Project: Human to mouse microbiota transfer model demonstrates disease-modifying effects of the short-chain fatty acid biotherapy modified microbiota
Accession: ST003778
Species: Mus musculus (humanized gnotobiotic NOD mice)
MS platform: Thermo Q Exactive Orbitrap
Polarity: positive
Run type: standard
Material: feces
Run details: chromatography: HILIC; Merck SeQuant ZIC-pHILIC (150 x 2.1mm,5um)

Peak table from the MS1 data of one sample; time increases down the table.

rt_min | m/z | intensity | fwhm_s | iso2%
7.50 | 212.0746 | 1.5e5 | 9 | -
7.50 | 227.1525 | 1.1e5 | 15 | -
7.51 | 100.1123 | 1.8e5 | 69 | -
7.51 | 358.9186 | 1.4e5 | 72 | -
7.51 | 360.1816 | 1.2e5 | 80 | -
7.51 | 476.3297 | 9.2e4 | 12 | -
7.54 | 250.8924 | 2.8e5 | 87 | -
7.54 | 304.2488 | 9.2e4 | 36 | -
7.56 | 300.7067 | 2.1e5 | 28 | -
7.56 | 177.0551 | 1.9e5 | 90 | -
7.56 | 224.0916 | 9.5e4 | 23 | -
7.56 | 140.0709 | 9.1e4 | 24 | -
7.58 | 150.0777 | 2.3e5 | 15 | -
7.58 | 149.1176 | 1.6e5 | 65 | -
7.58 | 334.8723 | 1.2e5 | 66 | -
7.58 | 206.0818 | 1.1e5 | 12 | -
7.59 | 149.0476 | 1.7e5 | 17 | -
7.59 | 213.0881 | 1.2e5 | 41 | -
7.59 | 174.0767 | 9.2e4 | 22 | -
7.59 | 616.4281 | 9.2e4 | 31 | -
7.61 | 149.0713 | 9.2e4 | 29 | -
7.62 | 323.0165 | 3.0e5 | 33 | -
7.62 | 146.0273 | 2.9e5 | 16 | -
7.62 | 172.0973 | 2.0e5 | 62 | -
7.62 | 157.0499 | 1.9e5 | 17 | -
7.62 | 203.1072 | 1.1e5 | 46 | -
7.62 | 226.1078 | 8.9e4 | 44 | -
7.64 | 121.0399 | 4.1e5 | 15 | -
7.64 | 402.8834 | 2.1e5 | 78 | -
7.64 | 288.1448 | 9.1e4 | 8 | -
7.65 | 464.8830 | 2.0e5 | 46 | -
7.65 | 212.1167 | 1.4e5 | 9 | -
7.67 | 244.0809 | 5.0e5 | 15 | -
7.67 | 143.0705 | 1.8e5 | 20 | -
7.67 | 340.2040 | 1.4e5 | 26 | -
7.67 | 292.8768 | 1.1e5 | 35 | -
7.67 | 498.3421 | 9.2e4 | 30 | -
7.68 | 145.9859 | 1.8e5 | 38 | -
7.68 | 197.1291 | 9.2e4 | 56 | -
7.68 | 252.1097 | 9.1e4 | 17 | -
7.68 | 130.1230 | 8.9e4 | 18 | -
7.70 | 260.0551 | 2.7e5 | 13 | -
7.70 | 232.0255 | 2.0e5 | 16 | -
7.70 | 183.1021 | 1.5e5 | 31 | -
7.70 | 229.1552 | 1.1e5 | 44 | -
7.72 | 112.0395 | 2.4e5 | 14 | -
7.72 | 380.8755 | 2.2e5 | 72 | -
7.73 | 526.8843 | 2.9e5 | 66 | -
7.73 | 203.1843 | 2.8e5 | 24 | -
7.73 | 148.0396 | 1.9e5 | 31 | -
7.73 | 548.8666 | 1.8e5 | 71 | -
7.73 | 220.0610 | 1.5e5 | 15 | -
7.73 | 165.0655 | 1.2e5 | 22 | -
7.73 | 698.5440 | 1.1e5 | 15 | -
7.75 | 122.0603 | 1.5e5 | 13 | -
7.75 | 384.2215 | 1.2e5 | 58 | -
7.75 | 304.2484 | 8.9e4 | 10 | -
7.76 | 318.9004 | 4.9e5 | 88 | -
7.76 | 424.8650 | 1.5e5 | 18 | -
7.76 | 340.3167 | 1.2e5 | 5 | -
7.76 | 250.1890 | 9.7e4 | 66 | -
7.78 | 212.0744 | 1.3e5 | 7 | -
7.78 | 115.0504 | 1.1e5 | 17 | -
7.78 | 187.1082 | 1.0e5 | 53 | -
7.78 | 227.1526 | 9.6e4 | 8 | -
7.78 | 307.2134 | 9.5e4 | 23 | -
7.80 | 160.0973 | 2.3e5 | 65 | -
7.80 | 420.1596 | 2.0e5 | 17 | -
7.80 | 716.8303 | 1.2e5 | 43 | -
7.80 | 694.8479 | 9.7e4 | 35 | -
7.80 | 147.1131 | 9.5e4 | 37 | -
7.80 | 221.1735 | 9.0e4 | 48 | -
7.83 | 156.0635 | 5.3e5 | 13 | -
7.83 | 212.9363 | 1.6e5 | 60 | -
7.86 | 117.0662 | 5.6e5 | 5 | -
7.86 | 114.0664 | 3.7e5 | 4 | -
7.86 | 145.0975 | 3.6e5 | 4 | -
7.86 | 113.0711 | 3.3e5 | 4 | -
7.86 | 128.0822 | 3.0e5 | 5 | -
7.86 | 167.0928 | 2.8e5 | 4 | -
7.86 | 135.0849 | 2.6e5 | 12 | -
7.86 | 179.0922 | 2.6e5 | 8 | -
7.86 | 141.0663 | 2.2e5 | 6 | -
7.86 | 129.0661 | 1.9e5 | 7 | -
7.86 | 212.1125 | 1.9e5 | 5 | -
7.86 | 212.1167 | 1.9e5 | 6 | -
7.86 | 226.1290 | 1.9e5 | 10 | -
7.86 | 195.0888 | 1.7e5 | 8 | -
7.86 | 168.1136 | 1.5e5 | 8 | -
7.86 | 340.2041 | 1.5e5 | 10 | -
7.86 | 212.0684 | 1.2e5 | 7 | -
7.86 | 153.0754 | 1.1e5 | 8 | -
7.86 | 198.1242 | 1.1e5 | 7 | -
7.86 | 122.0720 | 1.1e5 | 12 | -
7.86 | 187.0972 | 9.5e4 | 10 | -
7.86 | 202.1083 | 9.2e4 | 14 | -
7.87 | 209.1026 | 4.0e5 | 15 | -
7.87 | 212.1649 | 9.9e4 | 16 | -
7.89 | 268.8934 | 3.3e5 | 60 | -
7.89 | 153.0663 | 1.4e5 | 12 | -
